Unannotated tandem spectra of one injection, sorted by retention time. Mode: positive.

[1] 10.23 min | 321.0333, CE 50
314.680 32
163.001 33
144.991 100
119.924 28
117.892 28
82.921 28
51.059 30

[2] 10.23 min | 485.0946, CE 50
369.458 19
332.255 18
177.025 100
175.687 18
93.341 14

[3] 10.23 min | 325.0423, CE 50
118.913 85
115.488 74
113.139 100
105.439 81
61.449 85

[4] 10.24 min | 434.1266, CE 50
364.722 54
280.095 57
221.018 100
189.880 52
88.009 55
87.960 54

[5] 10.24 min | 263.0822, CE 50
263.085 88
160.967 100
125.864 48
96.059 50

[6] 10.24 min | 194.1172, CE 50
194.117 67
135.044 100
107.050 19
58.065 28

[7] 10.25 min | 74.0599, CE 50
74.060 7
46.065 100

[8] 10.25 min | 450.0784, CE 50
91.812 100
51.111 86

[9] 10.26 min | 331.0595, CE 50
235.523 13
207.740 13
180.290 12
177.024 100
173.754 11
149.391 12
70.229 13

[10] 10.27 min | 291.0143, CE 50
169.217 75
119.331 90
114.644 81
100.714 100
98.527 78
83.132 91
79.964 78
54.852 82
53.026 83

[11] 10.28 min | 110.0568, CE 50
110.060 26
92.046 12
63.048 100
52.038 9
51.047 9

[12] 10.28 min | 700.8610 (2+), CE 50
309.766 90
262.456 84
246.613 100
182.623 73

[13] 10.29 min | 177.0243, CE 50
177.024 100
159.998 69
105.947 30
68.102 29
63.941 29

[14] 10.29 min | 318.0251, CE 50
228.031 100
148.690 87
146.072 90
94.816 86
90.145 82
89.882 94

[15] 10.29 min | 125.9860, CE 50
108.044 100
60.540 52

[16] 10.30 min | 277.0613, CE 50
277.064 84
221.123 100
124.786 90
65.643 88

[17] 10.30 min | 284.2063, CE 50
280.145 91
201.911 100
110.953 96
109.056 89

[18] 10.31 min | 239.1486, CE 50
152.038 54
131.119 72
128.095 32
89.060 52
88.076 100
84.081 44
70.065 52

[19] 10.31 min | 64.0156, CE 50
60.672 69
60.411 65
59.973 67
59.449 78
59.046 61
54.903 68
54.354 62
51.709 73
50.954 61
50.619 72
47.708 67
45.996 59
45.878 100
45.807 73
45.386 72
45.208 68
45.063 59
44.840 67
43.974 55
42.857 78
41.116 66

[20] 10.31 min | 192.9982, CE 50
106.404 89
64.144 100
60.337 88

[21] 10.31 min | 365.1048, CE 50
365.106 100
354.101 56
151.728 39
94.264 46
88.332 43
69.125 45
56.906 42

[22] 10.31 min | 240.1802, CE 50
147.761 95
104.342 98
95.108 100
81.200 91
72.798 100
72.582 88

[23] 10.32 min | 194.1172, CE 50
194.118 45
143.097 9
135.044 100
107.049 21
58.065 30

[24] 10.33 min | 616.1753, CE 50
616.178 100
557.164 71
498.150 69
497.145 35
483.128 14

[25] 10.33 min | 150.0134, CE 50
150.014 77
120.003 92
111.116 47
62.982 100

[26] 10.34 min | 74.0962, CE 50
74.096 100
46.065 10

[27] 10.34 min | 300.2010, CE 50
190.156 86
166.222 75
158.593 91
156.765 87
81.179 100
79.659 94
67.554 86
50.161 76

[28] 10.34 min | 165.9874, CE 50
120.081 100
75.010 20
70.491 22
52.179 22
50.171 20

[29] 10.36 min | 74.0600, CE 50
74.060 5
46.065 100

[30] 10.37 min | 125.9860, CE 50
108.044 100
94.591 41
75.800 39
63.972 45
62.870 37
57.939 42

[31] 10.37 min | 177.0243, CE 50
93.718 76
79.972 77
72.205 68
62.982 100
59.754 88
45.792 90
45.027 72
40.559 73

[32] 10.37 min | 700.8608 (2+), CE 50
1000.596 100
672.240 76
358.004 75
203.320 72

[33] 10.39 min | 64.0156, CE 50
44.485 100
43.465 98

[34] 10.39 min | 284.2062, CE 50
234.452 100
64.718 76
62.840 86
58.169 81
56.538 91
53.653 82

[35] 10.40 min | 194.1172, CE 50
194.118 76
135.044 100
75.593 12
58.065 32
47.807 11
46.565 9
45.263 10

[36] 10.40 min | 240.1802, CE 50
228.093 100
134.942 85

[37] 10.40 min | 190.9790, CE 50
185.309 88
174.292 98
166.216 83
129.648 95
121.178 79
105.512 100
92.545 94
85.037 82
59.610 75
56.924 73
44.687 77

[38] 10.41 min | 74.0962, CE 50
74.096 100
46.065 11

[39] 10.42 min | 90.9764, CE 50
48.203 100
47.576 82
41.398 97

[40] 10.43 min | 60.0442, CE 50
60.044 100
47.337 1
45.487 1
44.467 1
43.018 35
42.034 3

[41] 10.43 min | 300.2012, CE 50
167.732 83
94.858 100

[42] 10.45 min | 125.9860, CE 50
108.044 100
94.822 46
93.443 38
90.139 38
89.725 41
73.376 38
69.002 39
62.675 42
61.155 37
55.808 46
54.958 50
53.089 49
52.753 45
47.784 45
44.707 42

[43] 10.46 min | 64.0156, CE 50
56.776 100

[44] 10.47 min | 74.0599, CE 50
74.060 6
46.065 100

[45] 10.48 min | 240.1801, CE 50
206.785 100
170.877 97
169.012 84
98.967 97

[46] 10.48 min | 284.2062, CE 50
168.737 100
155.895 89
94.894 91
90.142 85

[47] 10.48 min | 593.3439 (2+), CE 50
620.256 92
401.791 94
362.052 100

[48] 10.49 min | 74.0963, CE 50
74.096 100
46.065 10

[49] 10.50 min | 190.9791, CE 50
116.863 100
77.858 84
77.828 87
74.147 93
55.854 85

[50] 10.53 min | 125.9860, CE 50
46.826 100

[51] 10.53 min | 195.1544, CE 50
113.027 15
89.060 35
74.079 66
45.033 100

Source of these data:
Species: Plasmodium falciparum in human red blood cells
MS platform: Thermo Orbitrap Exploris 240
Material: red blood cells
Strain: PfD7-GFP
Time: 12 h
Health: infected
Treatment: vehicle (DMSO)
This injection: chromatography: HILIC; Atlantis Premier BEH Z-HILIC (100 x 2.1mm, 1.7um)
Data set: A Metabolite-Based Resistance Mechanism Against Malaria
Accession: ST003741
